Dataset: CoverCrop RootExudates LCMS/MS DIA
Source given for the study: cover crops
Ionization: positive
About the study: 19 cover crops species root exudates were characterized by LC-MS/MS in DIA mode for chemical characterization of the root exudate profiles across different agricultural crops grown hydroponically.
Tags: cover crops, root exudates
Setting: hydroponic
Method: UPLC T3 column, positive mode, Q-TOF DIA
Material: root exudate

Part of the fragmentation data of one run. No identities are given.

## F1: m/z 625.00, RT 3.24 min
m/z (Th),rel. int.
495.2411,0.084
470.3706,0.133
429.2961,0.138
411.2857,0.199
393.2639,0.070
393.2448,0.127
392.2159,0.208
389.1764,0.068
380.2161,0.137
380.0960,0.188
377.1435,0.081
375.2648,0.100
371.1965,0.234
297.1631,0.173
296.1613,1.000
279.0944,0.110
259.0844,0.151
214.0631,0.127
213.1234,0.070
201.0475,0.106
197.0710,0.069
188.0824,0.109
169.0776,0.154
167.0616,0.214
163.1025,0.100
162.1024,0.485
162.0545,0.090
150.0562,0.115
140.0491,0.068
136.0750,0.080
134.0963,0.071
120.0812,0.080
115.0539,0.085
91.0544,0.181
86.0966,0.069
84.9601,0.088

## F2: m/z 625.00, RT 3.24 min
m/z (Th),rel. int.
495.2409,0.208
470.3705,0.273
429.2960,0.326
411.2852,0.469
393.2504,0.473
392.2165,0.440
389.1775,0.173
380.2149,0.253
380.0960,0.416
377.1430,0.209
375.2647,0.222
372.2021,0.148
371.1978,0.601
297.1642,0.163
296.1615,1.000
279.0941,0.218
259.0839,0.180
201.0483,0.231
197.0722,0.176
174.1483,0.160
169.0778,0.345
167.0621,0.385
163.1028,0.144
162.1021,0.477
162.0539,0.231
150.0560,0.218
136.0766,0.194
134.0977,0.150
130.0662,0.148
120.0818,0.185
115.0541,0.197
114.0935,0.163
95.0496,0.147
91.0546,0.352
86.0975,0.165
84.9601,0.165

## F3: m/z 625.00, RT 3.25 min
m/z (Th),rel. int.
509.2208,0.211
495.2416,0.316
470.3701,0.311
429.2958,0.413
411.2859,0.731
393.2522,0.849
392.2160,0.507
389.1767,0.293
380.2148,0.424
380.0960,0.715
377.1434,0.341
375.2654,0.336
371.1968,1.000
351.1058,0.232
296.1611,0.604
279.0941,0.313
266.1833,0.216
201.0485,0.324
197.0717,0.354
190.1237,0.243
181.0774,0.204
169.0776,0.453
167.0617,0.374
162.1036,0.206
162.0547,0.383
150.0556,0.322
136.0760,0.305
135.0343,0.201
134.0969,0.239
130.0656,0.241
128.0349,0.226
120.0815,0.292
115.0547,0.306
91.0544,0.390
86.0971,0.215
84.9601,0.299

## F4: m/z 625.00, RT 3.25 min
m/z (Th),rel. int.
509.2236,0.227
495.2414,0.290
470.3710,0.198
429.2965,0.344
411.2856,0.593
393.2499,0.783
392.2163,0.424
389.1766,0.304
380.2144,0.399
380.0953,0.705
377.1428,0.348
375.2632,0.232
372.2011,0.211
371.1969,1.000
351.1053,0.198
296.1599,0.210
279.0945,0.287
267.1025,0.281
228.0414,0.204
202.0618,0.214
201.0486,0.300
197.0716,0.394
190.1229,0.184
169.0787,0.414
167.0610,0.212
162.0532,0.366
150.0554,0.340
136.0748,0.240
128.0348,0.224
120.0807,0.207
115.0538,0.269
114.0929,0.200
95.0503,0.231
91.0544,0.312
86.0973,0.241
84.9604,0.259

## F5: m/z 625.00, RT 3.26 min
m/z (Th),rel. int.
509.2213,0.178
495.2419,0.266
470.3708,0.178
429.2971,0.253
411.2849,0.474
393.2484,0.758
392.2162,0.420
389.1764,0.288
380.2151,0.350
380.0956,0.951
377.1437,0.386
375.2646,0.168
372.2009,0.233
371.1971,1.000
351.1053,0.255
279.0941,0.237
273.1320,0.175
267.1028,0.298
228.0408,0.175
202.0602,0.197
201.0486,0.278
197.0717,0.304
169.0778,0.395
162.0547,0.384
150.0552,0.410
136.0759,0.228
135.0325,0.240
130.0658,0.194
128.0345,0.196
120.0818,0.210
115.0543,0.243
114.0935,0.181
95.0508,0.269
91.0549,0.278
86.0968,0.240
84.9602,0.210

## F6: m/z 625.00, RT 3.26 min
m/z (Th),rel. int.
509.2228,0.125
495.2430,0.184
470.3706,0.130
429.2961,0.119
411.2857,0.267
393.2494,0.497
392.2178,0.241
389.1779,0.159
381.0999,0.154
380.2150,0.213
380.0959,1.000
377.1429,0.305
372.2000,0.157
371.1976,0.666
351.1060,0.218
319.1378,0.128
303.1457,0.129
279.0948,0.153
267.1021,0.162
218.0438,0.130
201.0495,0.182
197.0717,0.153
178.0513,0.129
169.0775,0.275
162.0539,0.254
150.0556,0.411
136.0758,0.142
135.0327,0.251
128.0353,0.134
120.0814,0.128
115.0545,0.155
114.0943,0.135
95.0505,0.217
91.0543,0.174
86.0967,0.158
84.9600,0.139

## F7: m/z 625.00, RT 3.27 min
m/z (Th),rel. int.
509.2204,0.096
495.2430,0.156
470.3713,0.125
411.2852,0.211
393.2499,0.407
392.2157,0.121
389.1774,0.150
381.0994,0.162
380.2146,0.152
380.0956,1.000
377.1424,0.296
372.2008,0.139
371.1967,0.579
351.1066,0.283
319.1370,0.112
279.0948,0.125
267.1046,0.108
266.1835,0.121
218.0428,0.127
201.0474,0.118
189.0532,0.105
181.0763,0.119
178.0508,0.095
169.0774,0.280
162.0535,0.240
150.0555,0.396
136.0755,0.119
135.0325,0.242
122.0610,0.094
120.0818,0.100
115.0542,0.151
114.0933,0.105
95.0506,0.215
91.0542,0.135
86.0969,0.123
84.9604,0.103

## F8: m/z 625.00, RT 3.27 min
m/z (Th),rel. int.
509.2221,0.148
495.2419,0.176
470.3724,0.124
411.2859,0.231
394.2511,0.132
393.2502,0.631
389.1765,0.171
381.0994,0.154
380.2140,0.141
380.0959,1.000
377.1433,0.464
372.2018,0.158
371.1975,0.703
351.1053,0.397
319.1368,0.176
279.0943,0.147
266.1831,0.134
222.1509,0.117
218.0441,0.128
201.0488,0.149
189.0532,0.176
181.0768,0.186
169.0778,0.449
164.1066,0.115
162.0544,0.254
154.0660,0.134
150.0555,0.394
136.0751,0.139
135.0336,0.255
128.0363,0.130
120.0815,0.121
115.0546,0.186
95.0503,0.189
91.0547,0.165
86.0967,0.132
84.9600,0.111

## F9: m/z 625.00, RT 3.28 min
m/z (Th),rel. int.
615.1908,0.106
509.2216,0.137
495.2414,0.180
411.2859,0.185
394.2511,0.206
393.2491,1.000
389.1775,0.151
381.1009,0.102
380.0963,0.667
377.1433,0.513
372.2008,0.162
371.1978,0.703
366.2378,0.108
363.1663,0.120
351.1063,0.415
319.1374,0.220
312.1965,0.118
279.0947,0.159
222.1497,0.122
201.0474,0.143
189.0530,0.148
181.0764,0.198
169.0779,0.454
164.1077,0.151
162.0524,0.306
154.0656,0.125
150.0562,0.272
136.0755,0.158
135.0336,0.149
128.0351,0.162
120.0814,0.103
115.0544,0.198
95.0505,0.127
91.0545,0.149
86.0971,0.105
84.9602,0.112

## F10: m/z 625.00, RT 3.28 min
m/z (Th),rel. int.
615.1930,0.074
509.2227,0.080
495.2409,0.129
411.2858,0.092
394.2513,0.188
393.2482,1.000
389.1767,0.094
380.0956,0.221
377.1432,0.397
372.2007,0.105
371.1973,0.468
363.1627,0.084
351.1060,0.197
319.1374,0.150
312.1970,0.117
279.0953,0.093
251.1019,0.070
222.1497,0.069
201.0475,0.096
189.0533,0.087
181.0770,0.100
169.0784,0.246
164.1067,0.122
163.0988,0.086
162.0522,0.199
150.0556,0.091
136.0760,0.103
134.0966,0.086
128.0352,0.133
120.0805,0.068
115.0538,0.106
109.0656,0.073
105.0703,0.071
91.0547,0.109
86.0970,0.067
84.9598,0.072

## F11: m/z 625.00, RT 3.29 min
m/z (Th),rel. int.
509.2212,0.085
495.2421,0.136
411.2856,0.074
394.2513,0.196
393.2483,1.000
389.1765,0.086
380.0960,0.088
377.1432,0.370
372.2005,0.108
371.1967,0.461
363.1633,0.115
351.1059,0.104
319.1377,0.141
312.1969,0.157
279.0940,0.095
251.0999,0.058
248.1655,0.075
204.9812,0.057
201.0489,0.090
181.0776,0.076
174.1492,0.059
169.0785,0.155
164.1066,0.145
163.1001,0.096
162.0544,0.178
162.0415,0.067
136.0755,0.088
135.1040,0.080
134.0972,0.100
128.0353,0.190
120.0818,0.075
115.0538,0.082
109.0673,0.063
105.0703,0.063
91.0546,0.097
84.9601,0.074

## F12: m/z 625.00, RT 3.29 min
m/z (Th),rel. int.
509.2217,0.109
495.2421,0.192
394.2502,0.195
393.2482,1.000
389.1774,0.169
378.1462,0.079
377.1430,0.502
372.2008,0.169
371.1973,0.694
363.1631,0.192
357.0204,0.085
330.2077,0.080
319.1380,0.192
312.1965,0.284
279.0938,0.112
248.1648,0.106
222.1497,0.082
204.9821,0.086
201.0469,0.105
174.1491,0.098
172.1122,0.079
169.0785,0.141
164.1068,0.213
163.1005,0.157
162.0536,0.280
162.0417,0.087
136.0761,0.129
135.1048,0.127
134.0970,0.132
130.0651,0.083
128.0347,0.291
120.0818,0.106
115.0540,0.091
105.0706,0.083
91.0545,0.159
84.9602,0.100

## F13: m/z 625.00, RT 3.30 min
m/z (Th),rel. int.
509.2221,0.150
495.2427,0.253
495.1484,0.101
394.2481,0.154
393.2479,0.675
389.1770,0.200
377.1427,0.639
372.2004,0.224
371.1974,1.000
363.1630,0.312
349.1828,0.129
330.2076,0.108
319.1371,0.241
312.1966,0.395
307.1165,0.103
279.0946,0.160
248.1655,0.123
222.1494,0.111
204.9819,0.105
201.0485,0.162
174.1490,0.126
169.0779,0.102
164.1069,0.257
163.1001,0.178
162.0535,0.391
162.0404,0.107
149.0236,0.101
136.0757,0.172
135.1042,0.135
134.0973,0.139
128.0356,0.352
120.0811,0.131
115.0541,0.108
105.0702,0.126
91.0546,0.195
84.9602,0.132

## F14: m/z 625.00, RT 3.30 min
m/z (Th),rel. int.
509.2209,0.147
495.2407,0.237
495.1489,0.130
470.3686,0.099
393.2478,0.267
389.1761,0.143
377.1421,0.566
372.2007,0.235
371.1971,1.000
363.1636,0.334
349.1834,0.224
330.2068,0.148
319.1371,0.218
312.1966,0.437
307.1165,0.098
304.1910,0.119
279.0946,0.167
267.1168,0.127
222.1496,0.138
201.0478,0.135
174.1490,0.118
169.0791,0.094
164.1072,0.267
163.0992,0.114
162.0538,0.398
149.0241,0.096
136.0757,0.193
134.0970,0.129
128.0351,0.231
120.0815,0.133
115.0536,0.100
108.0811,0.095
105.0704,0.103
91.0546,0.229
86.0966,0.090
84.9604,0.137

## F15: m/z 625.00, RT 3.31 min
m/z (Th),rel. int.
509.2210,0.130
495.2416,0.204
495.1494,0.124
470.3705,0.145
393.2126,0.093
389.1766,0.111
377.1426,0.518
372.2005,0.239
371.1971,1.000
363.1626,0.350
357.0202,0.101
349.1835,0.332
330.2060,0.192
319.1369,0.196
312.1962,0.424
307.1159,0.098
305.1582,0.092
304.1907,0.154
279.0944,0.157
267.1144,0.133
222.1489,0.140
204.9812,0.105
201.0473,0.140
174.1487,0.118
164.1071,0.266
162.0536,0.413
149.0233,0.098
136.0759,0.191
134.0969,0.100
128.0342,0.119
120.0806,0.114
114.0919,0.093
108.0815,0.102
105.0704,0.105
91.0545,0.226
84.9598,0.109

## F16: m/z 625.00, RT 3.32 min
m/z (Th),rel. int.
509.2217,0.134
495.2412,0.242
470.3713,0.230
389.1750,0.086
385.9722,0.104
377.1430,0.502
372.2006,0.219
371.1971,1.000
363.1630,0.391
357.0189,0.138
350.1858,0.091
349.1835,0.554
330.2070,0.181
319.1366,0.180
313.1989,0.093
312.1962,0.461
307.1165,0.112
304.1917,0.150
279.0956,0.142
267.1154,0.120
222.1491,0.155
204.9813,0.127
201.0464,0.116
174.1490,0.119
172.1121,0.098
164.1081,0.293
162.0538,0.346
162.0415,0.123
149.0240,0.110
136.0765,0.195
121.0895,0.087
120.0815,0.124
108.0808,0.086
105.0702,0.106
91.0547,0.214
84.9603,0.098

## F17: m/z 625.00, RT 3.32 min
m/z (Th),rel. int.
509.2227,0.134
495.2431,0.215
470.3707,0.234
385.9734,0.161
377.1430,0.480
372.2004,0.242
371.1975,1.000
363.1637,0.484
357.0196,0.191
350.1881,0.135
349.1838,0.835
330.2070,0.126
319.1364,0.162
313.1994,0.137
312.1964,0.683
307.1162,0.196
305.1588,0.107
304.1912,0.108
279.0952,0.143
267.1161,0.152
222.1497,0.196
204.9815,0.194
201.0483,0.141
174.1490,0.127
164.1076,0.325
162.0524,0.452
162.0421,0.145
149.0238,0.135
136.0759,0.167
121.0889,0.148
120.0816,0.131
114.0930,0.106
108.0814,0.106
105.0702,0.114
91.0547,0.211
84.9600,0.105

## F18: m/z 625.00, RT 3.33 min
m/z (Th),rel. int.
509.2220,0.096
495.2415,0.165
483.1490,0.141
470.3703,0.165
392.2155,0.099
385.9729,0.140
377.1427,0.327
372.2013,0.193
371.1975,0.832
365.1595,0.080
363.1633,0.397
357.0189,0.161
350.1880,0.159
349.1841,1.000
319.1372,0.128
313.1993,0.147
312.1966,0.713
307.1157,0.245
305.1577,0.082
279.0947,0.102
267.1152,0.125
222.1495,0.197
204.9815,0.160
201.0477,0.111
174.1487,0.092
172.1121,0.094
164.1075,0.244
162.0535,0.327
162.0416,0.144
149.0238,0.124
136.0757,0.141
121.0885,0.144
120.0812,0.111
108.0814,0.093
105.0706,0.092
91.0545,0.122

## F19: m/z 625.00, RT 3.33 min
m/z (Th),rel. int.
495.2419,0.115
483.1486,0.111
470.3699,0.093
392.2155,0.080
385.9726,0.094
377.1427,0.220
372.2007,0.184
371.1968,0.825
363.1629,0.297
357.0194,0.102
350.1872,0.155
349.1839,1.000
325.1071,0.075
319.1366,0.092
313.2000,0.096
312.1962,0.463
307.1161,0.209
305.1584,0.064
279.0947,0.076
267.1144,0.094
222.1496,0.177
208.0618,0.072
204.9817,0.107
201.0474,0.075
174.1489,0.067
172.1120,0.084
164.1070,0.161
162.0524,0.375
149.0235,0.078
136.0761,0.132
121.0893,0.175
120.0814,0.090
108.0810,0.085
105.0702,0.077
103.0542,0.065
91.0543,0.092

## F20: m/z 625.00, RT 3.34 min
m/z (Th),rel. int.
495.2415,0.078
483.1485,0.059
392.2158,0.049
377.1423,0.158
372.2004,0.218
371.1972,1.000
365.1592,0.056
363.1631,0.199
357.0195,0.058
350.1874,0.147
349.1839,0.958
319.1370,0.057
312.1966,0.196
307.1158,0.111
284.1295,0.064
279.0945,0.053
267.1157,0.071
266.1180,0.065
222.1494,0.150
208.0607,0.078
204.9816,0.048
201.0482,0.053
174.1494,0.046
172.1121,0.060
164.1076,0.102
162.0535,0.394
144.0453,0.059
136.0761,0.135
121.0887,0.165
120.0815,0.058
108.0815,0.069
105.0701,0.074
103.0536,0.055
91.0546,0.064
84.9602,0.044
84.0815,0.044

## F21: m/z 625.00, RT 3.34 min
m/z (Th),rel. int.
495.2421,0.055
377.1425,0.106
372.2011,0.226
371.1974,1.000
365.1575,0.038
363.1635,0.134
350.1872,0.136
349.1841,0.908
319.1377,0.045
312.1967,0.072
312.1238,0.035
307.1157,0.046
284.1282,0.051
279.0954,0.039
267.1167,0.048
266.1184,0.068
238.1222,0.035
222.1496,0.128
208.0612,0.082
201.0481,0.035
182.0821,0.041
174.1490,0.035
172.1123,0.043
165.0566,0.041
164.1076,0.065
163.0573,0.038
162.0537,0.364
144.0453,0.057
136.0763,0.119
121.0888,0.155
120.0816,0.045
108.0816,0.040
105.0703,0.059
103.0542,0.051
91.0545,0.045
84.9603,0.034

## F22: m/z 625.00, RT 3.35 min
m/z (Th),rel. int.
495.2410,0.051
465.2680,0.029
377.1418,0.109
372.2001,0.175
371.1968,0.798
365.1574,0.043
363.1629,0.112
350.1870,0.150
349.1835,1.000
319.1358,0.040
312.1239,0.030
284.1289,0.042
279.0942,0.034
267.1153,0.043
266.1179,0.053
222.1493,0.118
208.0611,0.064
201.0482,0.033
182.0818,0.036
174.1488,0.034
172.1117,0.027
165.0549,0.032
164.1071,0.069
163.0573,0.029
162.0528,0.300
146.0602,0.031
144.0453,0.048
136.0755,0.096
133.0864,0.033
121.0890,0.194
120.0809,0.045
105.0701,0.049
103.0542,0.044
91.0545,0.038
88.0219,0.030
84.9608,0.032

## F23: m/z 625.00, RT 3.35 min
m/z (Th),rel. int.
495.2413,0.048
491.2148,0.029
465.2676,0.027
452.2381,0.026
377.1425,0.106
372.2005,0.108
371.1972,0.484
365.1581,0.044
363.1625,0.099
350.1870,0.146
349.3730,0.027
349.1837,1.000
319.1362,0.039
305.1574,0.026
284.1284,0.029
279.0946,0.028
267.1150,0.033
266.1186,0.029
222.1496,0.116
208.0616,0.039
201.0478,0.027
174.1489,0.035
164.1073,0.097
162.0525,0.188
144.0449,0.029
136.0759,0.065
133.0864,0.034
122.0935,0.025
121.0889,0.197
120.0813,0.042
105.0702,0.035
103.0544,0.025
91.0542,0.033
89.0598,0.025
88.0218,0.031
84.9602,0.027

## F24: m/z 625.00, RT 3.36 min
m/z (Th),rel. int.
509.2229,0.020
495.2425,0.043
491.2136,0.032
470.3711,0.022
465.2692,0.022
452.2376,0.024
377.1431,0.107
372.2008,0.050
371.1971,0.228
365.1584,0.043
363.1633,0.096
351.1898,0.022
350.1883,0.150
349.3733,0.029
349.1840,1.000
319.1366,0.040
318.2073,0.020
305.1582,0.025
279.0947,0.025
278.1762,0.020
267.1155,0.027
222.1500,0.108
201.0484,0.026
174.1492,0.041
164.1075,0.133
162.0485,0.139
136.0755,0.037
133.0866,0.034
122.0943,0.027
121.0889,0.201
120.0814,0.040
105.0706,0.023
91.0545,0.023
89.0604,0.028
88.0223,0.024
84.9597,0.026

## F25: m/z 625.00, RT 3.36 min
m/z (Th),rel. int.
526.1537,0.026
495.2416,0.039
491.2144,0.029
470.3698,0.027
410.2271,0.019
378.1473,0.017
377.1424,0.109
372.1995,0.019
371.1973,0.095
365.1580,0.043
363.1631,0.094
351.1885,0.020
350.1875,0.145
349.3732,0.029
349.1840,1.000
319.1367,0.036
305.1570,0.023
279.0945,0.026
278.1759,0.025
267.1146,0.025
255.0840,0.021
245.1365,0.017
222.1494,0.088
201.0477,0.023
174.1489,0.042
164.1073,0.137
162.0456,0.058
136.0759,0.023
133.0861,0.034
122.0942,0.023
121.0890,0.189
120.0812,0.038
91.0543,0.022
89.0600,0.026
86.0971,0.018
84.9602,0.022

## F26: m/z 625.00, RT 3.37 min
m/z (Th),rel. int.
526.1542,0.031
509.2234,0.016
495.2430,0.037
491.2150,0.020
470.3711,0.025
394.2320,0.017
377.1427,0.106
376.2221,0.017
371.1968,0.031
365.1577,0.042
363.1632,0.095
351.1906,0.024
350.1876,0.144
349.3731,0.030
349.1839,1.000
319.1364,0.038
305.1580,0.024
279.0947,0.022
278.1763,0.018
267.1149,0.029
255.0850,0.017
245.1358,0.019
222.1493,0.079
203.1392,0.016
201.0486,0.025
174.1488,0.035
164.1074,0.109
136.0766,0.017
133.0861,0.033
122.0942,0.021
121.0890,0.170
120.0810,0.036
91.0547,0.021
89.0603,0.025
86.0970,0.018
84.9602,0.023

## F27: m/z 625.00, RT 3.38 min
m/z (Th),rel. int.
561.3383,0.017
526.1551,0.022
495.2421,0.032
491.2118,0.017
470.3707,0.019
445.1766,0.016
394.2312,0.018
377.1432,0.118
365.1574,0.042
363.1635,0.091
351.1906,0.025
350.1877,0.145
349.3736,0.031
349.1841,1.000
319.1365,0.042
305.1581,0.023
279.0948,0.022
267.1144,0.027
255.0847,0.020
245.1371,0.021
222.1499,0.073
203.1394,0.018
201.0484,0.023
174.1489,0.025
164.1072,0.058
144.0456,0.016
136.0764,0.016
133.0870,0.032
122.0945,0.020
121.0889,0.157
120.0813,0.035
116.0501,0.017
91.0544,0.020
89.0601,0.024
86.0966,0.016
84.9598,0.020

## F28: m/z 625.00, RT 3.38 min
m/z (Th),rel. int.
561.3364,0.022
495.2419,0.029
445.1759,0.016
394.2310,0.020
378.1461,0.025
377.1427,0.179
365.1577,0.045
363.1632,0.087
351.1895,0.022
350.1876,0.153
349.3732,0.032
349.1838,1.000
319.1364,0.067
313.1271,0.017
305.1577,0.025
279.0937,0.023
267.1140,0.032
260.2018,0.021
255.0840,0.017
245.1351,0.019
222.1493,0.081
203.1392,0.023
201.0476,0.022
174.1477,0.018
164.1074,0.026
144.0452,0.021
136.0762,0.016
133.0877,0.037
130.0650,0.019
122.0937,0.023
121.0888,0.178
120.0814,0.039
116.0504,0.023
91.0544,0.022
89.0602,0.023
84.9601,0.019

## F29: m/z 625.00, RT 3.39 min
m/z (Th),rel. int.
561.3383,0.028
495.2410,0.030
457.2089,0.019
394.2323,0.018
393.1163,0.019
378.1469,0.045
377.1428,0.324
365.1579,0.041
363.1632,0.108
351.1891,0.019
350.1876,0.156
349.3734,0.031
349.1840,1.000
319.1370,0.119
305.1566,0.027
279.0959,0.027
267.1148,0.038
260.2019,0.042
255.0851,0.019
245.1362,0.022
223.1510,0.020
222.1495,0.125
203.1396,0.022
201.0479,0.027
191.0812,0.018
150.0555,0.020
144.0444,0.022
133.0870,0.036
122.0934,0.031
121.0890,0.265
120.0813,0.044
116.0504,0.024
114.0928,0.020
91.0541,0.021
89.0602,0.028
84.9605,0.023

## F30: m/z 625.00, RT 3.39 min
m/z (Th),rel. int.
561.3373,0.028
495.2427,0.025
491.2142,0.017
457.2094,0.020
393.1149,0.024
378.1465,0.056
377.1423,0.396
365.1577,0.042
364.1675,0.025
363.1625,0.158
351.1901,0.024
350.1874,0.148
349.3730,0.031
349.1838,1.000
328.1909,0.017
320.1397,0.018
319.1369,0.146
305.1578,0.039
279.0932,0.022
267.1139,0.039
260.2017,0.063
245.1348,0.019
223.1516,0.026
222.1492,0.162
201.0476,0.026
191.0823,0.019
144.0453,0.018
133.0865,0.038
122.0939,0.043
121.0890,0.352
120.0809,0.046
116.0503,0.020
103.0408,0.023
91.0542,0.021
89.0601,0.026
84.9602,0.019
